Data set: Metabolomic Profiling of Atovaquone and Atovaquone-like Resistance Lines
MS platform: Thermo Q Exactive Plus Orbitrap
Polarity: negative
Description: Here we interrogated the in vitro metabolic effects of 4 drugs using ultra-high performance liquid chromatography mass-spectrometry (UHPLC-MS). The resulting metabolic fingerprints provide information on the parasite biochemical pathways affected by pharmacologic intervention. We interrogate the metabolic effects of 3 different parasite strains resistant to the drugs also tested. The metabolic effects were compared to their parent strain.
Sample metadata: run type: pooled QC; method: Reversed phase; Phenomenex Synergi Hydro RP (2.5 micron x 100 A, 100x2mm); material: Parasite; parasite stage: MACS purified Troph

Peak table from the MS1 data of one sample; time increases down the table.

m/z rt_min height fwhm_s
427.020 13.96 2.4e5 8
508.025 13.96 2.4e5 9
875.034 13.96 1.5e5 6
190.093 13.96 1.3e5 8
255.121 13.97 1.0e5 18
401.016 13.99 4.8e5 6
363.120 14.00 1.5e5 7
289.068 14.02 4.8e5 6
274.057 14.02 2.1e5 6
196.976 14.03 3.6e5 5
199.061 14.03 1.5e5 4
144.045 14.04 1.6e5 7
248.023 14.05 2.6e5 6
197.082 14.05 1.2e5 9
378.098 14.06 4.7e5 6
664.118 14.06 2.7e5 7
273.109 14.08 1.5e5 7
161.045 14.08 1.3e5 10
157.051 14.09 2.2e5 8
199.098 14.09 2.0e5 12
272.223 14.09 2.0e5 9
285.073 14.09 1.1e5 7
415.354 14.10 6.0e5 11
391.310 14.10 2.0e5 11
233.103 14.10 1.6e5 15
340.213 14.12 9.9e4 10
182.989 14.13 3.9e5 26
215.176 14.13 3.5e5 13
377.136 14.13 3.1e5 6
185.043 14.13 2.3e5 29
141.056 14.13 1.8e5 6
197.080 14.13 1.4e5 27
158.082 14.14 6.8e5 11
188.982 14.14 4.4e5 7
444.070 14.14 2.0e5 7
233.103 14.14 1.7e5 22
327.027 14.14 1.2e5 7
348.256 14.14 1.1e5 10
272.114 14.15 6.6e5 7
228.124 14.15 5.6e5 7
127.001 14.15 4.0e5 31
368.242 14.15 2.7e5 9
211.098 14.15 2.3e5 11
322.216 14.15 1.2e5 8
205.072 14.16 2.7e5 8
212.166 14.16 2.4e5 10
410.028 14.18 5.6e5 7
200.093 14.18 1.1e5 15
268.119 14.19 6.3e5 8
329.281 14.19 1.9e5 25
305.023 14.19 1.2e5 27
170.052 14.21 1.2e5 31
198.077 14.23 1.7e5 8
259.166 14.24 2.2e5 10
129.056 14.25 7.5e5 8
226.145 14.25 6.7e5 21
223.020 14.25 5.4e5 29
170.119 14.25 5.4e5 50
299.006 14.25 3.1e5 31
251.051 14.25 2.3e5 27
327.038 14.25 1.1e5 28
211.059 14.25 1.1e5 7
155.033 14.25 1.1e5 29
264.137 14.25 1.1e5 18
261.096 14.26 1.4e5 7
152.019 14.26 9.8e4 37
237.074 14.28 3.3e5 8
224.129 14.29 1.9e5 15
305.081 14.29 1.8e5 7
141.056 14.29 1.2e5 3
726.242 14.31 1.1e5 7
232.155 14.32 4.6e5 24
280.132 14.33 1.1e5 25
319.097 14.34 1.5e5 6
217.072 14.35 3.0e5 9
251.111 14.35 1.7e5 10
153.056 14.35 1.1e5 54
244.083 14.36 1.7e5 6
362.617 14.36 1.4e5 8
390.250 14.36 1.2e5 6
363.021 14.36 1.1e5 6
226.109 14.36 1.0e5 9
194.046 14.36 1.0e5 7
136.077 14.37 4.7e5 14
313.129 14.37 2.8e5 8
187.061 14.37 2.7e5 17
300.182 14.37 1.5e5 15
373.150 14.37 1.4e5 6
453.213 14.38 3.0e5 6
603.262 14.38 2.9e5 6
471.223 14.38 9.8e4 6
370.162 14.38 9.7e4 5
334.115 14.38 7.1e5 8
163.061 14.38 5.4e5 6
336.112 14.38 2.1e5 6
323.131 14.38 2.0e5 6
203.033 14.38 1.6e5 6
457.603 14.38 1.3e5 7
655.298 14.38 9.9e4 5
419.171 14.39 6.5e5 5
512.323 14.39 4.3e5 6
401.182 14.39 4.0e5 6
439.159 14.39 3.4e5 7
123.619 14.39 3.3e5 6
469.208 14.39 1.6e5 5
595.276 14.39 1.3e5 5
379.137 14.39 1.0e5 7
179.472 14.39 9.9e4 6
224.056 14.40 6.5e5 6
584.381 14.40 2.0e5 8
387.166 14.40 1.4e5 6
462.067 14.41 5.6e5 6
138.020 14.41 2.2e5 10
401.339 14.42 3.4e5 17
244.155 14.42 2.7e5 13
230.530 14.42 2.6e5 4
243.171 14.42 2.0e5 10
188.093 14.42 1.9e5 8
302.161 14.43 2.5e5 10
327.027 14.43 2.3e5 6
304.177 14.43 2.2e5 27
316.249 14.45 1.6e5 10
301.213 14.45 1.2e5 8
242.140 14.46 2.3e5 10
169.087 14.46 2.3e5 10
164.035 14.46 1.1e5 6
445.033 14.48 1.1e5 6
204.113 14.48 1.0e5 17
265.127 14.49 5.7e5 15
404.265 14.49 4.1e5 8
202.113 14.49 3.1e5 16
247.116 14.49 3.1e5 16
159.082 14.49 2.5e5 3
264.131 14.49 2.3e5 16
159.129 14.49 1.1e5 7
718.306 14.50 3.1e5 7
323.109 14.50 2.9e5 12
159.138 14.50 1.4e5 3
221.120 14.51 2.0e5 12
423.198 14.51 1.5e5 8
333.192 14.51 1.3e5 20
185.099 14.51 1.2e5 12
257.080 14.51 1.2e5 10
204.109 14.52 4.6e5 10
317.092 14.52 4.3e5 9
249.112 14.52 3.8e5 9
318.229 14.52 3.4e5 12
326.202 14.52 3.2e5 7
259.136 14.52 2.4e5 11
269.137 14.52 2.3e5 13
517.269 14.52 1.8e5 7
248.116 14.52 1.8e5 9
246.120 14.52 1.5e5 14
217.061 14.52 1.5e5 9
255.091 14.52 1.4e5 9
195.079 14.52 1.3e5 12
335.208 14.52 1.3e5 9
217.125 14.52 1.2e5 12
343.099 14.52 1.0e5 9
183.102 14.53 2.6e5 10
523.286 14.53 1.2e5 7
207.101 14.54 1.9e5 6
417.181 14.54 1.5e5 7
465.230 14.55 3.1e5 7
369.590 14.55 3.0e5 6
525.235 14.55 1.5e5 14
206.109 14.55 1.4e5 10
740.188 14.55 1.4e5 6
626.190 14.55 1.3e5 3
363.143 14.55 1.1e5 7
342.044 14.56 7.5e5 6
360.130 14.56 7.0e5 7
131.071 14.56 5.9e5 6
358.224 14.56 3.9e5 14
159.081 14.56 3.8e5 3
238.978 14.56 2.1e5 6
159.075 14.56 1.5e5 4
159.127 14.56 1.5e5 3
191.092 14.56 1.2e5 2
191.020 14.56 1.2e5 6
240.051 14.56 1.0e5 6
603.262 14.57 2.8e5 6
159.138 14.57 1.4e5 4
169.062 14.57 9.6e4 10
339.179 14.58 2.3e5 7
158.817 14.58 1.3e5 3
655.298 14.58 1.1e5 5
159.061 14.58 1.1e5 4
163.061 14.59 6.3e5 7
315.182 14.59 3.0e5 5
391.209 14.59 2.7e5 8
401.182 14.59 2.3e5 7
395.111 14.59 2.3e5 9
336.112 14.59 2.2e5 7
456.232 14.59 2.2e5 5
317.197 14.59 2.0e5 7
258.135 14.59 1.6e5 20
299.138 14.59 1.5e5 6
595.276 14.59 1.2e5 6
159.077 14.59 1.2e5 10
